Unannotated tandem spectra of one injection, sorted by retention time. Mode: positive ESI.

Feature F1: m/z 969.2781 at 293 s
Major: 448.1022 / 465.1291
Minor: 181.0492 / 422.1226 / 645.1699

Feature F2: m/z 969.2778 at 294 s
Major: 448.1024 / 465.1288
Minor: 93.9125 / 181.0492 / 277.2015 / 361.1382 / 516.8834 / 645.1663

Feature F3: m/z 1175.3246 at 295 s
Major: 107.0494 / 367.0797 / 409.0924 / 451.1016 / 557.1428 / 581.1443 / 599.1559
Minor: 127.0389 / 336.2373 / 336.2750 / 475.1027 / 515.1334 / 725.1819 / 746.3030

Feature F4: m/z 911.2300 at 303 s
Major: 331.0487 / 349.0594 / 475.0909 / 749.1733
Minor: 313.0369 / 336.2712 / 336.3077 / 354.0652 / 433.0784 / 457.0795 / 587.1251 / 746.1664 / 746.2827

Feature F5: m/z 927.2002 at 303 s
Major: 329.0100 / 347.0209 / 371.0208 / 491.0633 / 603.0954
Minor: 370.0351 / 389.0291 / 455.0399 / 602.0891 / 747.6807

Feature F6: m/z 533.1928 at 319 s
Major: 291.0387 / 487.1846
Minor: 201.0069 / 231.0178 / 249.0291 / 267.0377 / 277.0230 / 295.0345 / 309.0490 / 336.2654 / 337.0424 / 355.1393 / 367.1416 / 397.0651

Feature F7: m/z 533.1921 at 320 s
Major: 249.0280 / 291.0386 / 309.0493 / 487.1845
Minor: 177.0547 / 201.0074 / 219.0172 / 231.0177 / 267.0385 / 277.0225 / 332.0640 / 337.0449 / 367.1423 / 397.0645

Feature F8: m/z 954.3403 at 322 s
Major: 313.1069
Minor: 107.0495 / 165.0552 / 207.0647 / 301.1079 / 336.2795 / 336.3245 / 339.1224 / 356.1490 / 630.2330 / 670.5157 / 746.2317 / 792.2879 / 954.3333

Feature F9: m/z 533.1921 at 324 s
Major: 231.0178 / 249.0276 / 291.0385 / 487.1858
Minor: 170.9966 / 219.0184 / 267.0389 / 277.0226 / 309.0499 / 336.3310 / 337.0440 / 355.1450 / 367.1431 / 397.0679

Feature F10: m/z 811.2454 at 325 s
Major: 153.0182 / 179.0339 / 299.0545 / 345.1334 / 355.1173 / 467.1010 / 481.1494
Minor: 127.0391 / 195.0288 / 289.0709 / 303.1212 / 313.1067 / 329.1378 / 341.0653

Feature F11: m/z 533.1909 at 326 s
Major: 231.0178 / 249.0281 / 291.0383 / 309.0481 / 337.0427 / 487.1853
Minor: 170.9964 / 189.0069 / 277.0238 / 295.0329 / 336.3036 / 336.3411 / 355.1428 / 397.0641

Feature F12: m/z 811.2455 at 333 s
Major: 153.0182 / 179.0339 / 299.0546 / 303.1214 / 313.1051 / 345.1332 / 355.1172 / 467.0976 / 481.1490
Minor: 127.0390 / 195.0292 / 289.0711 / 329.1388 / 341.0662

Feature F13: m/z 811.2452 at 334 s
Major: 153.0181 / 179.0339 / 299.0532 / 345.1333 / 355.1176 / 467.0952 / 481.1490
Minor: 127.0390 / 195.0294 / 289.0701 / 303.1218 / 313.1070 / 329.1396 / 341.0648

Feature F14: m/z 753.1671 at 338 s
Major: 181.0492 / 336.3326 / 411.0704 / 591.1143
Minor: 73.0893 / 82.9241 / 91.9927 / 166.8771 / 199.0381 / 225.0426 / 351.0500 / 465.0815 / 670.4975 / 746.2753

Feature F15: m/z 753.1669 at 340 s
Major: 181.0494 / 336.3608 / 411.0701 / 591.1138
Minor: 82.9191 / 258.7795 / 266.9577 / 336.3217 / 351.0504 / 465.0790 / 479.0645 / 573.1003 / 746.1732 / 746.2999

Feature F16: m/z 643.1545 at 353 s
Major: 335.0443 / 379.0324 / 397.0439 / 523.0760
Minor: 219.0177 / 336.3065 / 336.3427 / 340.2095 / 353.0532 / 361.0232 / 447.0610 / 465.0728 / 505.0662 / 541.0878

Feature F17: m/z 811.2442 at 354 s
Major: 181.0492 / 336.3606 / 395.0753 / 407.0739 / 481.1495 / 649.1885
Minor: 82.9244 / 153.0184 / 209.1435 / 227.9354 / 244.9027 / 336.3988 / 469.1530 / 746.3461

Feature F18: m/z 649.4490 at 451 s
Major: 177.0882 / 193.1195 / 207.0988 / 223.1300 / 253.1405
Minor: 59.0499 / 131.1067 / 251.1251 / 269.1718 / 283.1512 / 299.1826 / 369.2246

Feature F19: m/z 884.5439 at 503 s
Major: 533.2176 / 545.2181 / 605.2390 / 606.2460 / 884.5432
Minor: 473.1971 / 474.2046 / 517.2234 / 534.2245 / 547.2337 / 562.2574 / 574.2199 / 607.2542 / 852.5182

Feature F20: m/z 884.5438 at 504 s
Major: 533.2177 / 545.2181 / 605.2391 / 606.2462 / 884.5432
Minor: 474.2041 / 506.2304 / 517.2230 / 534.2245 / 547.2337 / 562.2573 / 574.2196 / 607.2536 / 852.5174

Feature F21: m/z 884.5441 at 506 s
Major: 533.2178 / 545.2180 / 605.2389 / 606.2461 / 884.5432
Minor: 474.2045 / 517.2241 / 530.2312 / 534.2247 / 547.2335 / 562.2571 / 574.2202 / 607.2548 / 852.5182

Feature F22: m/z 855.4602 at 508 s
Major: 282.9791 / 300.9899 / 313.2731 / 335.2575 / 577.2351 / 595.2449 / 599.2192 / 855.4586
Minor: 184.0732 / 264.9686 / 317.1785 / 341.0210 / 617.2274 / 618.2594

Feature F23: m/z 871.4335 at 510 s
Major: 298.9512 / 313.2735 / 333.1509 / 335.2574 / 354.9778 / 372.9885 / 407.1879 / 533.2548 / 592.2679 / 593.2776 / 611.2180 / 615.1914 / 633.2023
Minor: 336.9669

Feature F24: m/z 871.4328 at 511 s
Major: 298.9521 / 313.2734 / 333.1507 / 335.2578 / 354.9778 / 372.9883 / 407.1875 / 593.2819 / 611.2172 / 615.1920 / 633.2017
Minor: 336.9660 / 533.2540 / 592.2700

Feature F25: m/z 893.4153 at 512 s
Major: 333.1507 / 335.2577 / 354.9771 / 372.9887 / 407.1876 / 615.1898 / 633.2043
Minor: 82.9339 / 198.9691 / 298.9522 / 304.2612 / 336.9668 / 364.7725 / 396.7072

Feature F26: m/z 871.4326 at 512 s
Major: 298.9518 / 313.2734 / 333.1507 / 335.2575 / 354.9781 / 372.9885 / 407.1883 / 593.2827 / 611.2183 / 615.1898 / 633.2021
Minor: 198.9687 / 262.9299 / 336.9662

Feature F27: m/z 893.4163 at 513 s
Major: 298.9517 / 333.1508 / 335.2573 / 354.9772 / 372.9877 / 407.1878 / 615.1957 / 633.1976
Minor: 198.9690 / 318.3027 / 333.1880 / 336.9689 / 371.3194 / 449.1991

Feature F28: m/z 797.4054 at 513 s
Major: 333.1508 / 469.1447
Minor: 82.9313 / 184.0731 / 226.9401 / 282.9680 / 311.2570 / 335.1583 / 336.4130 / 389.1753 / 463.1538 / 571.4733 / 670.4421 / 746.4637

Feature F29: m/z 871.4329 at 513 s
Major: 298.9513 / 313.2736 / 333.1509 / 335.2577 / 354.9776 / 372.9885 / 407.1877 / 611.2184 / 615.1924 / 633.2015
Minor: 198.9684 / 262.9310 / 336.9662 / 593.2880

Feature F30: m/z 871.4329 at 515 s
Major: 298.9516 / 313.2735 / 333.1508 / 335.2576 / 354.9778 / 372.9885 / 407.1880 / 611.2175 / 615.1907 / 633.2035
Minor: 198.9685 / 262.9306 / 336.9680 / 593.2010

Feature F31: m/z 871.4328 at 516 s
Major: 298.9519 / 313.2733 / 333.1506 / 335.2578 / 354.9774 / 372.9883 / 407.1870 / 611.2171 / 615.1945 / 633.2037
Minor: 280.9416 / 336.9663 / 385.2048 / 593.1993

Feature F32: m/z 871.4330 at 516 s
Major: 298.9523 / 313.2729 / 333.1509 / 335.2571 / 354.9776 / 372.9884 / 611.2198 / 615.1929 / 633.2036
Minor: 198.9688 / 262.9305 / 336.9670 / 385.2048 / 407.1871

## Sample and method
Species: Malus domestica
Mass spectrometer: Orbitrap Fusion
Material: stem
Setting: botanical garden, adult live plants
Dataset: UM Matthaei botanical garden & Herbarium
